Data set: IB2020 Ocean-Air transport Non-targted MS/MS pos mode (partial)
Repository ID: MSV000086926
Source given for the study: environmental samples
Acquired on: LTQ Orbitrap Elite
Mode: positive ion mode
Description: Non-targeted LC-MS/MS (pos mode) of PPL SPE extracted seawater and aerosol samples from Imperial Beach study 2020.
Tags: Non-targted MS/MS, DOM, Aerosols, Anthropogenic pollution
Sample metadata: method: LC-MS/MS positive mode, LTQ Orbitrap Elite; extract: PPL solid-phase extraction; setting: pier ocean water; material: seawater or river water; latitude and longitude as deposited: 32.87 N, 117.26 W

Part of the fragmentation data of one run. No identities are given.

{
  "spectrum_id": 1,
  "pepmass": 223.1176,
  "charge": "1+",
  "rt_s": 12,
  "m_z": [61.8902, 139.0757, 152.0252, 162.0279, 163.0752, 163.1115, 177.0912, 177.1272, 181.0489, 181.0854, 181.8000, 195.1018, 205.0849, 205.1221],
  "relInt": [45, 49, 62, 36, 73, 59, 87, 79, 41, 58, 45, 48, 43, 100]
}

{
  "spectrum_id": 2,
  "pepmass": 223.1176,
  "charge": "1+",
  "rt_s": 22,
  "m_z": [53.0623, 56.9901, 60.9674, 70.0434, 120.0706, 139.0743, 163.0740, 163.1104, 177.0900, 177.1268, 195.0624, 196.0104, 205.0476, 205.0854, 205.1211],
  "relInt": [31, 30, 33, 31, 31, 33, 95, 57, 100, 63, 41, 36, 40, 85, 86]
}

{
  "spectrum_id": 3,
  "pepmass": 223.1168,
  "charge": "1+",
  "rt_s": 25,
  "m_z": [88.0031, 107.0850, 123.0798, 135.0795, 149.0951, 159.1160, 177.0902, 181.0848, 205.0855],
  "relInt": [31, 39, 36, 52, 54, 39, 100, 38, 89]
}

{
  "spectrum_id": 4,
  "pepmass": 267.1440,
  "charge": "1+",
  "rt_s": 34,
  "m_z": [58.9557, 63.0438, 68.9484, 80.9473, 82.9443, 90.9760, 164.9203, 173.8860, 222.9058],
  "relInt": [4, 4, 4, 100, 58, 5, 11, 4, 4]
}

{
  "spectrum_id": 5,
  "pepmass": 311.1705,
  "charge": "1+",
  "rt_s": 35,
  "m_z": [80.9473, 82.9444, 96.9211, 98.9180, 138.9059],
  "relInt": [100, 13, 10, 7, 5]
}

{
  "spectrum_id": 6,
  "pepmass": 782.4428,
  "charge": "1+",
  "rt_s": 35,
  "m_z": [80.9474, 82.9444, 196.8644, 198.8615, 200.8585, 254.8230, 256.8199, 258.8169, 312.7813, 314.7783, 316.7752, 370.7405, 372.7367, 374.7332, 376.7280, 430.6949, 432.6917, 434.6874],
  "relInt": [25, 8, 24, 26, 7, 60, 100, 38, 13, 34, 18, 8, 32, 25, 4, 13, 13, 4]
}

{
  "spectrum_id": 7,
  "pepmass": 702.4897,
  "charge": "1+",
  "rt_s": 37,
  "m_z": [80.9473, 82.9445, 196.8639, 198.8615, 234.8257, 252.8353, 254.8216, 256.8198, 258.8180, 290.7874, 292.7841, 294.7810, 296.7762, 350.7418, 352.7393, 354.7343, 408.7012, 410.6957],
  "relInt": [46, 14, 17, 23, 16, 8, 19, 42, 22, 31, 100, 79, 12, 35, 42, 8, 8, 9]
}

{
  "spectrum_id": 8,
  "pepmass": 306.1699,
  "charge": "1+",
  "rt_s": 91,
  "m_z": [185.1356, 219.1125, 243.0826, 245.0919, 245.1271, 247.1060, 261.0891, 261.1239, 262.1061, 263.1023, 263.1380, 271.1062, 279.0992, 279.1326, 289.0818, 289.1174, 289.1524, 290.1015],
  "relInt": [7, 4, 4, 4, 9, 4, 8, 12, 6, 5, 9, 5, 5, 8, 13, 100, 5, 5]
}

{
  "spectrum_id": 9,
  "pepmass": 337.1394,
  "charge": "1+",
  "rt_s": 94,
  "m_z": [247.1095, 274.1077, 275.1021, 275.1394, 277.1183, 287.1041, 291.0984, 291.1293, 293.1141, 293.1509, 301.1163, 305.1150, 309.1078, 319.0925, 319.1290, 320.0742, 320.1143, 337.1401],
  "relInt": [1, 1, 1, 2, 1, 1, 4, 3, 2, 2, 3, 2, 2, 6, 19, 1, 2, 100]
}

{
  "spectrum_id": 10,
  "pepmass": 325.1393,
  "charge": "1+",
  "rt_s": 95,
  "m_z": [261.0862, 261.1230, 262.1075, 263.1021, 263.1396, 265.1193, 279.0984, 279.1330, 280.1176, 281.1122, 281.1507, 289.0830, 289.1187, 290.1028, 307.0929, 307.1290, 308.1099, 325.1403],
  "relInt": [2, 1, 2, 1, 1, 2, 4, 5, 2, 2, 1, 3, 5, 1, 7, 21, 3, 100]
}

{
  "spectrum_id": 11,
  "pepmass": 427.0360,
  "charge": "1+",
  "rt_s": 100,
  "m_z": [212.0537, 213.0865, 237.0865, 239.1013, 241.1173, 244.0800, 253.1174, 257.0757, 269.1123, 271.1279, 283.1273, 285.1067, 299.1224, 300.1316, 363.1167, 391.1137, 409.1168, 427.0348],
  "relInt": [3, 4, 2, 2, 3, 4, 3, 3, 79, 30, 3, 7, 13, 7, 4, 4, 4, 100]
}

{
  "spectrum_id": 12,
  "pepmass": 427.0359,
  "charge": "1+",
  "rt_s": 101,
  "m_z": [203.0781, 213.0874, 237.0853, 241.1182, 244.0798, 253.1189, 257.0775, 269.1122, 271.1277, 283.1271, 285.1060, 299.1232, 300.1299, 363.1199, 381.1255, 391.1118, 409.1206, 427.0346],
  "relInt": [2, 3, 2, 4, 4, 3, 3, 76, 34, 4, 6, 10, 7, 3, 3, 4, 4, 100]
}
